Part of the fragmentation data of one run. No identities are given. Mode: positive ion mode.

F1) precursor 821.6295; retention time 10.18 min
[263.238, 4]|[521.456, 18]|[522.459, 25]|[523.471, 48]|[524.474, 63]|[547.471, 73]|[548.474, 100]|[549.486, 44]|[550.489, 67]|[575.501, 59]
[576.505, 97]|[578.521, 5]|[604.536, 8]|[804.711, 6]

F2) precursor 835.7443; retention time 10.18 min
[59.065, 5]|[522.458, 5]|[523.478, 9]|[524.470, 12]|[536.479, 3]|[547.478, 14]|[548.476, 14]|[549.484, 8]|[550.491, 10]|[555.492, 2]
[561.482, 3]|[562.485, 3]|[575.499, 11]|[576.504, 16]|[578.517, 6]|[581.519, 2]|[604.526, 4]|[835.738, 100]

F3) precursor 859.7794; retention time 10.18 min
[559.469, 19]|[560.471, 30]|[561.483, 64]|[562.488, 100]|[563.500, 13]|[564.504, 26]|[573.483, 16]|[574.488, 32]|[575.503, 17]|[576.505, 33]
[585.484, 16]|[586.487, 38]|[588.502, 32]|[599.499, 25]|[600.501, 64]|[601.514, 20]|[602.519, 49]|[842.727, 72]

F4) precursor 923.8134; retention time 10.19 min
[575.502, 17]|[576.507, 27]|[598.490, 6]|[599.497, 18]|[600.503, 36]|[601.517, 23]|[602.520, 40]|[623.503, 16]|[624.503, 41]|[625.516, 40]
[626.520, 79]|[628.534, 12]|[649.516, 8]|[650.520, 15]|[651.534, 5]|[652.536, 11]|[888.749, 9]|[906.759, 100]

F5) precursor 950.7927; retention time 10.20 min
[465.391, 2]|[491.367, 3]|[493.387, 10]|[495.404, 7]|[503.410, 5]|[505.420, 5]|[507.442, 3]|[509.385, 3]|[603.532, 10]|[605.546, 21]
[681.594, 3]|[763.660, 2]|[765.682, 4]|[787.673, 2]|[794.681, 4]|[805.709, 9]|[933.772, 2]|[950.798, 100]

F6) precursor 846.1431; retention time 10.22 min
[263.236, 4]|[547.469, 34]|[549.484, 82]|[573.484, 89]|[575.499, 100]|[577.517, 5]|[601.514, 27]|[829.719, 15]

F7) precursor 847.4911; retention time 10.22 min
[263.237, 5]|[547.469, 34]|[548.473, 19]|[549.485, 86]|[550.488, 48]|[551.498, 4]|[573.485, 95]|[574.488, 56]|[575.499, 100]|[576.503, 59]
[577.515, 5]|[601.515, 26]|[602.519, 17]|[829.723, 8]|[830.725, 13]

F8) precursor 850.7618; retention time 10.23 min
[548.473, 2]|[549.481, 6]|[550.481, 10]|[551.489, 14]|[552.495, 14]|[553.496, 7]|[573.479, 3]|[574.491, 5]|[575.490, 13]|[576.494, 22]
[577.504, 21]|[578.511, 17]|[579.515, 11]|[603.518, 2]|[604.528, 4]|[605.530, 2]|[833.738, 5]|[850.761, 100]

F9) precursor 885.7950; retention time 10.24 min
[575.499, 7]|[576.505, 7]|[585.482, 25]|[586.487, 37]|[587.499, 53]|[588.503, 100]|[589.516, 18]|[590.516, 33]|[597.482, 9]|[598.484, 24]
[599.496, 29]|[600.502, 57]|[601.514, 21]|[602.517, 40]|[604.534, 7]|[612.508, 8]|[850.739, 10]|[868.743, 100]

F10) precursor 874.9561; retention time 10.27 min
[263.236, 6]|[264.240, 5]|[573.484, 16]|[574.488, 48]|[575.495, 77]|[576.502, 100]|[577.505, 96]|[578.519, 14]|[579.521, 15]|[599.500, 26]
[600.503, 75]|[601.506, 86]|[602.519, 39]|[603.521, 46]|[839.733, 11]|[857.742, 78]|[871.958, 6]

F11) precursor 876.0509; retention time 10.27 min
[574.487, 18]|[575.494, 43]|[576.501, 77]|[577.506, 100]|[578.510, 80]|[579.522, 10]|[580.526, 8]|[599.501, 6]|[600.502, 30]|[601.507, 64]
[602.511, 64]|[603.522, 26]|[604.524, 23]|[840.737, 6]|[858.747, 62]

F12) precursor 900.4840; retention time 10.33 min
[599.500, 38]|[600.503, 77]|[601.513, 64]|[602.518, 100]|[603.525, 29]|[604.534, 14]|[864.745, 4]|[882.756, 35]|[883.759, 16]

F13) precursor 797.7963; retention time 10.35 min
[523.470, 59]|[524.474, 100]|[551.501, 28]|[552.505, 61]

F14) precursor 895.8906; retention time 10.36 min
[263.239, 7]|[319.257, 6]|[337.271, 12]|[339.285, 9]|[513.463, 7]|[573.486, 10]|[587.501, 85]|[589.512, 100]|[591.543, 7]|[599.500, 45]
[601.513, 90]|[603.538, 20]|[615.520, 9]|[615.549, 6]|[627.519, 9]|[710.625, 6]|[869.744, 10]|[886.790, 6]

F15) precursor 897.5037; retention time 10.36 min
[311.236, 17]|[313.277, 9]|[551.501, 100]|[552.503, 49]|[592.831, 9]|[593.832, 11]|[594.850, 10]|[599.500, 26]|[601.511, 20]|[602.520, 10]
[608.879, 8]|[610.850, 7]|[623.502, 54]|[624.480, 7]|[624.510, 34]|[879.753, 17]|[880.767, 9]|[881.751, 20]

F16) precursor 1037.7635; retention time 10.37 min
[116.968, 4]|[195.036, 100]|[843.670, 7]|[853.715, 8]|[879.717, 6]|[879.762, 4]|[1037.760, 96]

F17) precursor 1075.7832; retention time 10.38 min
[116.970, 6]|[195.036, 100]|[880.735, 11]|[881.712, 6]|[881.744, 16]|[1057.909, 7]|[1075.781, 97]

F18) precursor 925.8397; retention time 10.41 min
[287.238, 6]|[313.252, 8]|[339.287, 12]|[576.506, 6]|[577.515, 24]|[578.516, 41]|[601.518, 24]|[602.519, 45]|[603.529, 40]|[604.532, 68]
[625.512, 48]|[626.517, 93]|[627.529, 15]|[628.533, 29]|[651.530, 18]|[652.531, 40]|[890.758, 6]|[908.768, 100]

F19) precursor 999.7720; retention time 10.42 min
[116.970, 5]|[195.036, 100]|[575.498, 8]|[601.521, 7]|[879.736, 6]|[879.773, 5]|[939.741, 21]|[982.702, 43]

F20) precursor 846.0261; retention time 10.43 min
[184.075, 100]|[185.080, 14]|[548.471, 17]|[574.500, 28]|[648.642, 8]|[660.602, 50]|[810.670, 9]|[828.694, 12]

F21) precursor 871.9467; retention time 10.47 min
[184.076, 100]|[537.474, 11]|[537.489, 54]|[574.496, 92]|[686.608, 25]

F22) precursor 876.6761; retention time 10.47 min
[575.501, 36]|[576.504, 91]|[577.510, 100]|[578.519, 77]|[579.522, 62]|[601.515, 27]|[602.520, 89]|[603.523, 87]|[604.535, 11]|[605.536, 11]
[859.760, 21]

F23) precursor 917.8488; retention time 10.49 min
[59.064, 28]|[611.880, 7]|[612.882, 100]|[613.887, 86]|[614.893, 8]

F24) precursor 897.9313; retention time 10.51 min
[552.511, 4]|[563.504, 100]|[565.525, 40]|[575.498, 43]|[577.515, 76]|[589.515, 85]|[591.529, 30]|[591.610, 7]|[598.500, 8]|[600.508, 13]
[602.516, 8]|[603.530, 61]|[617.541, 7]|[712.641, 11]|[862.773, 5]

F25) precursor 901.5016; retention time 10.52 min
[263.237, 4]|[599.501, 25]|[600.504, 10]|[601.513, 100]|[602.518, 43]|[603.529, 84]|[604.534, 33]|[605.545, 4]|[883.768, 19]|[884.773, 18]

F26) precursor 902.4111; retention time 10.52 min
[599.499, 10]|[600.503, 20]|[601.514, 61]|[602.517, 100]|[603.527, 51]|[604.533, 75]|[605.539, 13]|[884.772, 23]|[885.775, 6]

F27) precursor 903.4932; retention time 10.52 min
[600.502, 12]|[601.513, 33]|[602.518, 76]|[603.522, 100]|[604.532, 61]|[605.537, 61]|[606.542, 11]|[885.775, 21]|[886.777, 7]

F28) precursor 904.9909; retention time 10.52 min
[59.063, 9]|[601.507, 15]|[602.514, 39]|[603.521, 74]|[604.525, 100]|[605.532, 95]|[606.540, 57]|[607.544, 36]|[887.778, 40]

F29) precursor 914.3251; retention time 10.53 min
[287.239, 5]|[591.527, 3]|[601.512, 14]|[603.528, 4]|[609.867, 27]|[610.869, 33]|[611.874, 20]|[612.877, 14]|[613.891, 6]|[614.522, 3]
[615.526, 10]|[615.548, 3]|[616.517, 4]|[617.547, 8]|[625.523, 5]|[896.771, 12]|[905.745, 43]|[914.322, 100]

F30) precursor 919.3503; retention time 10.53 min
[612.879, 3]|[613.888, 34]|[614.892, 71]|[615.895, 6]|[919.348, 100]

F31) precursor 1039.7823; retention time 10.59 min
[195.036, 100]|[577.527, 9]|[697.474, 9]|[845.687, 10]|[851.789, 17]|[855.713, 11]|[855.749, 23]|[877.801, 21]|[881.734, 44]|[881.765, 68]
[957.772, 7]|[986.738, 9]

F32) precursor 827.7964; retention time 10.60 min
[551.495, 5]|[552.503, 21]|[553.505, 39]|[554.507, 33]|[754.741, 2]|[827.793, 100]

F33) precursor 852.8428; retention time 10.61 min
[551.498, 22]|[552.503, 52]|[553.506, 52]|[577.515, 36]|[578.518, 99]|[579.520, 100]

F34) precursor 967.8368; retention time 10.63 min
[59.064, 5]|[644.548, 4]|[882.756, 100]|[885.756, 36]|[907.796, 5]|[909.736, 5]|[923.741, 14]|[967.834, 89]

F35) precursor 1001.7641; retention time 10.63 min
[143.118, 5]|[168.120, 4]|[195.037, 88]|[575.497, 4]|[577.508, 19]|[603.510, 4]|[603.537, 14]|[604.538, 10]|[606.562, 4]|[881.740, 11]
[881.762, 17]|[941.728, 32]|[959.780, 6]|[984.649, 5]|[984.700, 36]|[984.735, 10]|[1001.763, 100]

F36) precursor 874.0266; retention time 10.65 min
[184.073, 99]|[185.080, 17]|[573.476, 20]|[574.483, 11]|[575.486, 46]|[576.510, 100]|[577.526, 57]|[579.535, 17]|[600.499, 49]|[601.485, 13]
[601.504, 27]|[602.500, 13]|[602.520, 18]|[688.611, 41]|[688.635, 46]|[855.713, 43]|[855.740, 53]|[856.730, 53]

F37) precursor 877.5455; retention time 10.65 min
[575.499, 17]|[576.504, 9]|[577.514, 100]|[578.519, 48]|[579.530, 11]|[580.533, 6]|[603.530, 69]|[604.535, 37]

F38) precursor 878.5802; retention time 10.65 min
[575.499, 7]|[576.503, 16]|[577.514, 50]|[578.519, 100]|[579.523, 52]|[580.534, 11]|[581.536, 5]|[603.531, 25]|[604.534, 69]|[605.538, 37]

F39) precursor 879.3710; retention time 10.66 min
[576.504, 14]|[577.512, 40]|[578.519, 89]|[579.523, 100]|[580.531, 14]|[581.537, 11]|[603.531, 15]|[604.534, 58]|[605.538, 74]|[606.546, 5]
[861.774, 5]

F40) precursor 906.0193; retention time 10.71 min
[601.514, 6]|[602.519, 23]|[603.524, 53]|[604.531, 84]|[605.537, 100]|[606.541, 90]|[607.553, 35]|[608.556, 28]|[888.793, 18]

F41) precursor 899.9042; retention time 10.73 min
[339.288, 7]|[563.521, 7]|[575.500, 10]|[577.515, 41]|[577.546, 9]|[589.514, 26]|[591.531, 96]|[593.554, 15]|[599.510, 26]|[600.510, 54]
[601.517, 42]|[602.521, 100]|[603.531, 84]|[605.522, 8]|[605.549, 19]|[617.553, 54]|[619.565, 9]|[882.762, 40]

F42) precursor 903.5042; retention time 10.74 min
[601.516, 54]|[602.522, 18]|[603.531, 100]|[604.536, 32]|[605.547, 45]|[606.553, 15]|[885.786, 7]|[886.790, 5]

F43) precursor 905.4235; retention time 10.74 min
[601.517, 11]|[602.520, 36]|[603.527, 62]|[604.536, 82]|[605.540, 100]|[606.550, 36]|[607.554, 35]|[887.793, 11]

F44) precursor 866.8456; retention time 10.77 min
[551.500, 7]|[563.499, 5]|[564.505, 18]|[565.512, 34]|[566.520, 64]|[567.522, 63]|[577.515, 20]|[578.519, 72]|[579.523, 80]|[580.533, 5]
[581.539, 6]|[591.530, 24]|[592.535, 79]|[593.537, 100]|[606.549, 9]|[607.550, 11]

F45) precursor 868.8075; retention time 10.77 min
[553.508, 3]|[565.514, 7]|[566.518, 7]|[567.522, 15]|[568.527, 8]|[569.527, 6]|[578.519, 5]|[579.521, 14]|[580.523, 10]|[581.528, 6]
[581.565, 2]|[591.530, 3]|[592.526, 4]|[593.537, 16]|[594.542, 15]|[595.547, 8]|[607.570, 3]|[868.804, 100]

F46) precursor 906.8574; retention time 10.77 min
[59.064, 26]|[602.518, 8]|[603.522, 29]|[604.531, 58]|[605.534, 99]|[606.540, 100]|[607.547, 78]|[608.559, 22]|[609.564, 13]|[633.569, 4]
[889.798, 10]

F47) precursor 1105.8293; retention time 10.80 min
[116.968, 4]|[195.036, 78]|[911.761, 7]|[911.794, 10]|[1105.821, 100]

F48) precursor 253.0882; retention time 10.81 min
[59.064, 36]|[116.969, 72]|[134.979, 7]|[195.037, 100]

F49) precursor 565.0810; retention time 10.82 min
[195.037, 20]|[310.997, 5]|[329.008, 12]|[371.053, 100]|[565.083, 6]

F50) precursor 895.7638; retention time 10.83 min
[59.064, 3]|[239.238, 2]|[247.247, 2]|[265.254, 3]|[267.269, 2]|[313.281, 1]|[341.301, 2]|[551.503, 4]|[575.693, 2]|[577.512, 18]
[578.520, 2]|[578.899, 1]|[579.089, 3]|[579.527, 19]|[605.544, 18]|[606.585, 3]|[607.156, 3]|[895.771, 100]

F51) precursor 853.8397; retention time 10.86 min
[551.499, 30]|[552.505, 54]|[579.532, 48]|[580.535, 100]

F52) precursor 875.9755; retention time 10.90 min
[575.501, 47]|[576.503, 100]|[577.518, 37]|[578.521, 70]|[601.513, 38]|[602.518, 73]|[603.529, 9]|[604.533, 17]|[690.638, 12]|[858.756, 12]
[858.789, 5]

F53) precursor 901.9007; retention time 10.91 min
[601.514, 47]|[602.518, 100]|[603.527, 27]|[604.535, 52]|[884.768, 16]

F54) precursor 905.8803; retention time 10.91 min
[265.253, 6]|[576.504, 6]|[577.516, 8]|[578.519, 13]|[603.529, 74]|[604.533, 93]|[605.545, 84]|[606.548, 100]|[607.566, 22]|[608.564, 33]
[631.562, 9]|[632.566, 20]|[888.804, 16]|[902.920, 7]

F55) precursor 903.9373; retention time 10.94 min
[601.517, 9]|[602.517, 15]|[603.530, 55]|[604.534, 100]|[605.547, 18]|[606.549, 14]|[886.786, 7]

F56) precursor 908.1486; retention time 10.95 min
[59.064, 18]|[577.509, 4]|[578.516, 6]|[603.530, 9]|[604.534, 41]|[605.538, 83]|[606.544, 100]|[607.553, 83]|[608.557, 70]|[609.568, 14]
[610.569, 11]|[633.569, 6]|[634.573, 7]|[890.806, 6]|[904.910, 4]

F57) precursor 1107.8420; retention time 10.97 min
[116.968, 3]|[195.036, 74]|[259.064, 5]|[871.765, 15]|[913.771, 4]|[1107.836, 100]

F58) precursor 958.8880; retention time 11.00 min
[599.499, 14]|[600.500, 34]|[601.510, 42]|[602.520, 23]|[603.519, 26]|[629.543, 13]|[630.546, 12]|[631.556, 17]|[633.571, 8]|[657.574, 20]
[658.580, 40]|[659.583, 85]|[660.597, 77]|[661.602, 100]|[663.609, 9]|[685.600, 9]|[923.824, 9]|[941.834, 64]

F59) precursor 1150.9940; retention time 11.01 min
[549.486, 5]|[551.501, 3]|[571.476, 3]|[573.487, 2]|[575.504, 4]|[577.512, 5]|[597.487, 3]|[599.496, 3]|[601.515, 4]|[603.526, 2]
[827.732, 2]|[829.718, 3]|[851.703, 18]|[853.717, 15]|[872.776, 2]|[877.719, 17]|[879.741, 4]|[1150.986, 100]

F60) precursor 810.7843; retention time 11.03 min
[537.520, 100]|[551.497, 13]|[792.663, 6]|[793.756, 8]|[810.782, 20]

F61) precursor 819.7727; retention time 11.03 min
[184.073, 14]|[195.041, 5]|[519.507, 12]|[520.502, 7]|[537.515, 67]|[545.517, 7]|[548.549, 22]|[551.501, 5]|[551.518, 7]|[563.536, 100]
[565.551, 7]|[574.469, 5]|[577.510, 16]|[634.584, 32]|[760.537, 6]|[761.574, 56]|[761.592, 20]|[817.781, 6]

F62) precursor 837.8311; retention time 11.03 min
[537.519, 47]|[538.523, 75]|[552.503, 5]|[563.533, 52]|[564.538, 100]|[566.553, 7]|[577.513, 8]|[578.515, 21]|[820.770, 23]

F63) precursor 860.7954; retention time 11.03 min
[563.514, 4]|[575.498, 38]|[577.515, 13]|[603.530, 100]|[675.621, 6]|[860.791, 53]

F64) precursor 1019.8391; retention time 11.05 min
[825.807, 100]|[937.808, 14]|[1019.835, 24]

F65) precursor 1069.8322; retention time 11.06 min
[195.035, 25]|[885.762, 6]|[907.843, 5]|[911.793, 100]|[987.836, 13]

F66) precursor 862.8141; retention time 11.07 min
[561.521, 18]|[563.536, 100]|[565.550, 71]|[575.498, 10]|[577.513, 8]|[589.551, 61]|[591.566, 9]|[603.528, 17]|[845.785, 13]|[862.811, 72]

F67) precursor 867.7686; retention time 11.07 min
[579.530, 12]|[580.535, 21]|[794.778, 1]|[867.775, 100]

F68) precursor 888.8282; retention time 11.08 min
[563.532, 4]|[587.533, 15]|[589.552, 100]|[591.567, 76]|[601.516, 11]|[603.528, 15]|[871.804, 22]|[888.827, 86]

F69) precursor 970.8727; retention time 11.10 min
[599.500, 13]|[601.514, 10]|[603.527, 1]|[671.591, 12]|[673.606, 31]|[675.615, 1]|[912.809, 3]|[935.834, 2]|[953.842, 8]|[970.871, 100]

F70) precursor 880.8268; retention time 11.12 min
[551.499, 7]|[579.530, 100]|[607.562, 63]|[880.824, 89]

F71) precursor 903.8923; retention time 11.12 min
[601.512, 8]|[602.518, 14]|[603.530, 54]|[604.534, 100]|[605.542, 7]|[606.546, 11]|[886.790, 6]

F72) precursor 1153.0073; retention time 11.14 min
[237.082, 4]|[571.466, 3]|[573.486, 4]|[575.497, 4]|[577.517, 4]|[597.482, 9]|[599.499, 10]|[601.510, 8]|[603.529, 4]|[853.717, 37]
[855.740, 11]|[879.736, 54]|[881.751, 8]|[985.741, 3]|[1087.778, 3]|[1152.998, 100]

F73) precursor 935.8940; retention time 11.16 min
[576.503, 9]|[577.509, 17]|[578.512, 11]|[604.533, 30]|[605.540, 60]|[606.543, 64]|[607.552, 34]|[608.556, 20]|[632.565, 24]|[633.570, 60]
[634.578, 95]|[635.585, 100]|[636.589, 92]|[637.599, 24]|[638.604, 19]|[660.595, 9]|[661.600, 18]|[662.607, 18]

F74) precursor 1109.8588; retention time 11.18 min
[116.969, 5]|[195.036, 79]|[1109.864, 100]

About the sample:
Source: Mus musculus
Material: Sciatic Nerve
Method: positive ion mode
Genotype: db/db diabetic
Health: diabetic
Data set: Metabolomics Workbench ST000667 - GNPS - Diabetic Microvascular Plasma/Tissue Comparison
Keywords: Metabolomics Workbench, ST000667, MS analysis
